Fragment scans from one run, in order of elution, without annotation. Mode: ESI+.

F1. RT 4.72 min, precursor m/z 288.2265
(146.0645, 75)
(147.0710, 116)
(175.0678, 999)
(176.0712, 149)
(186.0593, 210)
(187.0653, 32)
(188.0750, 213)
(189.0813, 64)
(202.0909, 34)
(286.1879, 232)

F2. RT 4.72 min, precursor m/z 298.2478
(158.0637, 49)
(159.0721, 943)
(160.0768, 101)
(172.0806, 999)
(173.0856, 241)
(184.0806, 213)
(185.0853, 77)
(186.0933, 74)
(198.0952, 100)
(296.2053, 92)

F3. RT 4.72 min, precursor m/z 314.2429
(158.0638, 248)
(159.0710, 999)
(160.0781, 247)
(162.0583, 218)
(172.0783, 809)
(174.0585, 248)
(175.0660, 425)
(184.0780, 585)
(188.0745, 269)
(198.0979, 307)

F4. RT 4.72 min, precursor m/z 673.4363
(211.1386, 223)
(231.1188, 87)
(315.1081, 602)
(316.1081, 283)
(333.1129, 141)
(357.1753, 84)
(381.2625, 999)
(382.2654, 141)
(503.2462, 223)
(527.3241, 397)

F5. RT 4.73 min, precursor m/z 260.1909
(147.0690, 245)
(160.0802, 85)
(174.0586, 107)
(175.0684, 999)
(176.0734, 198)
(186.0635, 124)
(187.1019, 96)
(189.0863, 80)
(200.0661, 80)
(258.1506, 99)

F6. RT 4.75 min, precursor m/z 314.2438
(146.0638, 184)
(158.0629, 282)
(159.0719, 999)
(160.0773, 340)
(172.0804, 716)
(175.0663, 347)
(184.0798, 288)
(188.0733, 244)
(198.0957, 223)
(296.2052, 179)

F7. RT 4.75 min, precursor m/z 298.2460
(159.0718, 940)
(160.0765, 178)
(172.0805, 999)
(173.0865, 255)
(183.0680, 161)
(184.0792, 272)
(196.0805, 239)
(198.0933, 217)
(210.0930, 201)
(296.2065, 742)

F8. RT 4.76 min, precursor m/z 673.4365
(169.0495, 314)
(211.1355, 334)
(315.1140, 995)
(333.1155, 210)
(357.1960, 230)
(381.2651, 999)
(382.2709, 334)
(503.2552, 411)
(527.3300, 782)
(528.3214, 238)

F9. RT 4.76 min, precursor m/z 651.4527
(97.0716, 67)
(135.1213, 264)
(136.1228, 120)
(147.0732, 124)
(153.1318, 999)
(154.1360, 271)
(171.1426, 942)
(172.1466, 287)
(189.1505, 96)
(239.0958, 116)

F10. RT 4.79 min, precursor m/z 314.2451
(146.0638, 181)
(158.0659, 201)
(159.0715, 999)
(160.0779, 288)
(172.0790, 878)
(174.0612, 210)
(175.0674, 482)
(184.0791, 244)
(188.0760, 231)
(198.0967, 209)

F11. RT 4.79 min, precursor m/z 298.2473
(145.0548, 78)
(159.0718, 814)
(160.0759, 175)
(172.0814, 999)
(173.0882, 256)
(184.0819, 808)
(185.0864, 361)
(187.1019, 89)
(198.0928, 145)
(296.2083, 247)

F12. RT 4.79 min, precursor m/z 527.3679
(127.0932, 82)
(167.0086, 92)
(211.1355, 739)
(212.1317, 174)
(286.1721, 115)
(304.2074, 95)
(357.1923, 746)
(358.1833, 112)
(381.2622, 999)
(382.2732, 164)

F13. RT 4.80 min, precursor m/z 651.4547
(111.0506, 66)
(135.1196, 157)
(153.0598, 63)
(153.1317, 999)
(154.1333, 127)
(171.0619, 85)
(171.1407, 510)
(189.1519, 81)
(239.0989, 86)
(293.1266, 127)

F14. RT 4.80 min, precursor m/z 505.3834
(69.0726, 83)
(83.0490, 63)
(97.0695, 113)
(101.0617, 63)
(111.0817, 93)
(135.1230, 338)
(153.1311, 999)
(171.1420, 573)
(172.1465, 107)
(231.1284, 63)

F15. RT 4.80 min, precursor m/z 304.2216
(146.0622, 135)
(159.0701, 234)
(160.0760, 140)
(162.0540, 104)
(175.0691, 281)
(176.0643, 127)
(200.0806, 101)
(214.0796, 101)
(301.2422, 208)
(302.2142, 999)

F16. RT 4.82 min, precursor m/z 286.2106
(146.0643, 112)
(147.0708, 81)
(174.0591, 75)
(175.0657, 411)
(186.0591, 999)
(187.0610, 122)
(188.0757, 148)
(200.0761, 104)
(201.0814, 51)
(202.0914, 96)

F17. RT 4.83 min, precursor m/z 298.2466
(159.0709, 781)
(160.0791, 133)
(168.0844, 169)
(172.0799, 596)
(173.0836, 126)
(175.0657, 141)
(184.0776, 999)
(185.0872, 302)
(198.0945, 178)
(296.2034, 123)

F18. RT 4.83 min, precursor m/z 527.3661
(159.0815, 91)
(187.0644, 148)
(211.1359, 641)
(212.1418, 101)
(301.2348, 97)
(329.1564, 104)
(357.1901, 999)
(358.2007, 176)
(381.2614, 531)
(382.2666, 189)

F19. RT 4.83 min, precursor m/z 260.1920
(98.0662, 139)
(146.0621, 211)
(147.0672, 219)
(159.0655, 334)
(162.0538, 231)
(175.0684, 999)
(176.0710, 311)
(186.0656, 115)
(188.0745, 203)
(236.0773, 135)

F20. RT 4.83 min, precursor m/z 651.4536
(111.0467, 54)
(135.1207, 259)
(153.1314, 999)
(154.1354, 81)
(171.1412, 791)
(172.1482, 180)
(189.1555, 135)
(201.0801, 57)
(239.0961, 134)
(293.1297, 82)

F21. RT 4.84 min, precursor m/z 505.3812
(95.0909, 98)
(109.1034, 185)
(111.1118, 91)
(135.1228, 216)
(136.1225, 69)
(153.1313, 999)
(154.1351, 165)
(171.1406, 410)
(215.0598, 80)
(269.2731, 65)

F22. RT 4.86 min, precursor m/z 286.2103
(146.0640, 180)
(147.0696, 42)
(174.0586, 44)
(175.0676, 532)
(186.0601, 999)
(187.0641, 95)
(188.0754, 188)
(200.0740, 113)
(201.0811, 59)
(202.0920, 109)

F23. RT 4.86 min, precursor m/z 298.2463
(159.0715, 786)
(168.0829, 129)
(172.0791, 758)
(173.0840, 111)
(183.0718, 103)
(184.0797, 999)
(185.0893, 508)
(186.0929, 170)
(210.0969, 93)
(296.2069, 196)

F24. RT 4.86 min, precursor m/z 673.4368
(211.1349, 124)
(245.0360, 94)
(315.1097, 639)
(333.1219, 63)
(357.1912, 158)
(381.2646, 999)
(382.2678, 87)
(503.2512, 245)
(504.2485, 88)
(527.3237, 410)

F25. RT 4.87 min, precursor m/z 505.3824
(83.0549, 58)
(97.0716, 61)
(111.1207, 83)
(115.0821, 72)
(135.1226, 194)
(136.1227, 66)
(153.1317, 999)
(154.1363, 73)
(171.1432, 360)
(172.1433, 67)

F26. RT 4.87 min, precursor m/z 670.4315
(127.0430, 114)
(153.1305, 156)
(171.0027, 123)
(193.1197, 110)
(315.1095, 999)
(317.1310, 131)
(381.2653, 912)
(503.2550, 264)
(527.3192, 169)
(537.2191, 115)

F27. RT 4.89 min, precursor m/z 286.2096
(146.0633, 150)
(147.0700, 97)
(174.0596, 72)
(175.0663, 393)
(186.0594, 999)
(187.0619, 123)
(188.0744, 174)
(189.0776, 82)
(200.0731, 81)
(202.0891, 101)

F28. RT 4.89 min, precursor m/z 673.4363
(211.1343, 278)
(315.1114, 999)
(316.1273, 74)
(333.1207, 137)
(381.2631, 817)
(382.2696, 114)
(503.2535, 348)
(504.2543, 116)
(527.3164, 389)
(528.3318, 104)

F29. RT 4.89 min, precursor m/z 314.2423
(146.0648, 243)
(159.0720, 437)
(172.0765, 314)
(173.0866, 231)
(175.0668, 999)
(184.0814, 295)
(188.0751, 466)
(198.1000, 225)
(202.0945, 233)
(312.2294, 644)

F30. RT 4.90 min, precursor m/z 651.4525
(135.1207, 303)
(147.0684, 38)
(153.1313, 999)
(154.1335, 83)
(171.1419, 802)
(172.1453, 65)
(189.1534, 123)
(201.0800, 70)
(239.0960, 101)
(275.1190, 101)

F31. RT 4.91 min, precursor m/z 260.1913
(133.0541, 139)
(159.0739, 299)
(160.0804, 149)
(175.0658, 999)
(183.0698, 139)
(186.0531, 160)
(186.1054, 175)
(188.0712, 237)
(189.0865, 216)
(199.1028, 155)

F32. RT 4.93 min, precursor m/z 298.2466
(158.0622, 78)
(159.0711, 987)
(160.0754, 80)
(168.0825, 116)
(172.0803, 751)
(173.0879, 77)
(184.0798, 999)
(185.0880, 298)
(186.0919, 185)
(198.0937, 179)

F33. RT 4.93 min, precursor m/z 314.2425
(146.0650, 402)
(159.0701, 520)
(160.0756, 182)
(172.0801, 395)
(174.0541, 353)
(175.0646, 999)
(184.0802, 261)
(186.0628, 322)
(188.0748, 642)
(312.2296, 416)

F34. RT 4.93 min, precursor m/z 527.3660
(169.0536, 123)
(187.0626, 81)
(211.1347, 755)
(228.1050, 70)
(305.1305, 113)
(357.1935, 999)
(358.1985, 101)
(381.2619, 904)
(382.2678, 113)
(484.4941, 79)

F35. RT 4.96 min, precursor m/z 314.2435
(146.0639, 262)
(159.0720, 681)
(172.0804, 311)
(174.0596, 164)
(175.0664, 999)
(176.0722, 178)
(184.0795, 167)
(188.0750, 474)
(198.0947, 142)
(312.2341, 594)

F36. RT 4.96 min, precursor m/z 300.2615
(159.0711, 334)
(160.0764, 66)
(168.0847, 36)
(172.0811, 277)
(173.0838, 123)
(184.0789, 435)
(185.0871, 263)
(186.0940, 76)
(198.0964, 32)
(298.2212, 999)

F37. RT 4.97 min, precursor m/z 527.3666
(169.0477, 115)
(187.0616, 158)
(211.1347, 369)
(212.1382, 78)
(215.0598, 58)
(229.1458, 82)
(357.1922, 679)
(358.1991, 116)
(381.2611, 999)
(382.2744, 60)

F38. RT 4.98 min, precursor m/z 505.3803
(83.0896, 32)
(97.0688, 51)
(110.1043, 33)
(111.1233, 58)
(135.1187, 245)
(153.1305, 999)
(154.1378, 169)
(164.0479, 39)
(171.1415, 376)
(388.3759, 33)

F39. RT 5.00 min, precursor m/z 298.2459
(158.0639, 70)
(159.0720, 634)
(160.0783, 63)
(168.0851, 121)
(172.0808, 566)
(173.0880, 148)
(184.0809, 999)
(185.0870, 428)
(186.0964, 228)
(198.0896, 74)

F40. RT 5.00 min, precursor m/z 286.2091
(146.0655, 96)
(174.0574, 132)
(175.0643, 472)
(176.0745, 101)
(186.0577, 999)
(187.0621, 68)
(188.0756, 171)
(189.0829, 88)
(200.0773, 117)
(202.0908, 74)

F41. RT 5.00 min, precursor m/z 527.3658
(169.0603, 58)
(187.0621, 91)
(211.1327, 619)
(212.1343, 82)
(329.1224, 73)
(357.1920, 789)
(358.1945, 127)
(381.2645, 999)
(382.2679, 149)
(383.2828, 59)

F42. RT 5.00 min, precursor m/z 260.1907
(146.0619, 282)
(158.0699, 123)
(159.0652, 141)
(161.0975, 145)
(174.0497, 114)
(175.0662, 999)
(188.0764, 195)
(189.0821, 127)
(202.0903, 150)
(258.1538, 241)

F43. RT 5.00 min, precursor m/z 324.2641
(159.0713, 792)
(160.0798, 331)
(172.0743, 999)
(182.0958, 337)
(183.0691, 354)
(184.0751, 539)
(185.0782, 365)
(198.0985, 572)
(199.1058, 275)
(225.1205, 309)

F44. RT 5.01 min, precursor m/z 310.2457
(159.0744, 391)
(172.0779, 999)
(175.0697, 441)
(184.0747, 352)
(188.0728, 301)
(197.0745, 184)
(199.0930, 195)
(200.0796, 251)
(210.0984, 474)
(245.1126, 742)

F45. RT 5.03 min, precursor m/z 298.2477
(159.0722, 618)
(160.0760, 59)
(168.0873, 110)
(172.0799, 496)
(173.0852, 103)
(184.0788, 999)
(185.0861, 476)
(186.0943, 139)
(187.0963, 41)
(198.0947, 91)

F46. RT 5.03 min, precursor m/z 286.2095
(146.0631, 214)
(147.0700, 131)
(148.0520, 54)
(170.0652, 52)
(174.0533, 97)
(175.0674, 663)
(176.0684, 79)
(186.0579, 999)
(188.0736, 242)
(189.0789, 122)

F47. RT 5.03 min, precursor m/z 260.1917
(130.0706, 264)
(133.0608, 231)
(146.0646, 479)
(147.0727, 999)
(175.0661, 562)
(176.0736, 553)
(188.0762, 446)
(189.0810, 314)
(221.1119, 297)
(258.1558, 405)

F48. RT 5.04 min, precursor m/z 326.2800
(146.0336, 101)
(158.0654, 74)
(159.0729, 377)
(172.0784, 576)
(173.0856, 162)
(184.0770, 415)
(185.0862, 100)
(186.0930, 240)
(198.0941, 396)
(324.2353, 999)

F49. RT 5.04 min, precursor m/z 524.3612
(153.1291, 399)
(169.0547, 314)
(171.1379, 262)
(187.0600, 238)
(211.1351, 838)
(263.0548, 201)
(281.1576, 181)
(357.1923, 620)
(381.2666, 999)
(403.2755, 165)

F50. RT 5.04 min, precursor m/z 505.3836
(83.0904, 48)
(93.0752, 36)
(95.0902, 49)
(97.0705, 42)
(111.1162, 39)
(135.1198, 264)
(153.1312, 999)
(154.1350, 70)
(171.1415, 381)
(172.1411, 37)

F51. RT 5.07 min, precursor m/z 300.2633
(158.0628, 47)
(159.0714, 999)
(160.0759, 148)
(168.0830, 71)
(172.0797, 657)
(173.0865, 146)
(184.0787, 313)
(185.0861, 140)
(186.0930, 137)
(298.2202, 984)

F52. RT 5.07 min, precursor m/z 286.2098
(146.0631, 130)
(162.0622, 54)
(174.0596, 75)
(175.0661, 664)
(176.0729, 101)
(186.0596, 999)
(187.0610, 61)
(188.0734, 317)
(189.0802, 70)
(202.0928, 153)

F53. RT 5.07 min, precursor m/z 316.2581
(146.0614, 240)
(147.0654, 107)
(158.0624, 116)
(159.0709, 498)
(162.0582, 100)
(175.0659, 599)
(176.0720, 96)
(186.0844, 116)
(188.0771, 165)
(314.2149, 999)

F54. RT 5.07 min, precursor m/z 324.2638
(159.0708, 377)
(160.0783, 350)
(172.0792, 999)
(173.0891, 310)
(183.0729, 117)
(184.0784, 886)
(185.0881, 240)
(186.0930, 263)
(198.0973, 803)
(199.1025, 357)

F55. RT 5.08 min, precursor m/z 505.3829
(93.0747, 65)
(107.0870, 24)
(111.1198, 29)
(135.1213, 259)
(136.1199, 26)
(153.1310, 999)
(154.1319, 45)
(171.1412, 454)
(172.1529, 31)

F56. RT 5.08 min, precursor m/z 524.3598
(153.1329, 341)
(187.0647, 240)
(203.0281, 109)
(211.1364, 455)
(245.0442, 94)
(357.1960, 868)
(358.1975, 131)
(381.2667, 999)
(382.2647, 143)
(433.2557, 106)

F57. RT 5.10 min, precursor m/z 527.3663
(169.0527, 95)
(185.0155, 92)
(187.0599, 81)
(211.1353, 999)
(212.1368, 95)
(357.1935, 720)
(358.1927, 152)
(381.2659, 950)
(382.2682, 172)
(383.2732, 116)

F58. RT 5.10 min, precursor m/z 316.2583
(146.0663, 206)
(158.0634, 181)
(159.0712, 999)
(160.0754, 231)
(162.0558, 349)
(172.0800, 183)
(175.0661, 361)
(186.0951, 407)
(188.0779, 308)
(314.2167, 980)

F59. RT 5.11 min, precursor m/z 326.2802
(159.0722, 445)
(160.0813, 173)
(172.0798, 658)
(173.0811, 180)
(184.0817, 330)
(185.0885, 142)
(186.0927, 120)
(198.0960, 276)
(199.0959, 101)
(324.2360, 999)

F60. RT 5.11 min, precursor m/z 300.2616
(130.0713, 71)
(132.0854, 82)
(159.0730, 999)
(172.0824, 320)
(173.0847, 129)
(175.0611, 95)
(184.0788, 243)
(185.0844, 301)
(186.0907, 131)
(298.2195, 604)

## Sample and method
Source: Pseudomonas aeruginosa
MS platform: microTOF LC
Strain: PA14
Genotype: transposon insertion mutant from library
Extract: ethyl acetate/methanol
Dataset: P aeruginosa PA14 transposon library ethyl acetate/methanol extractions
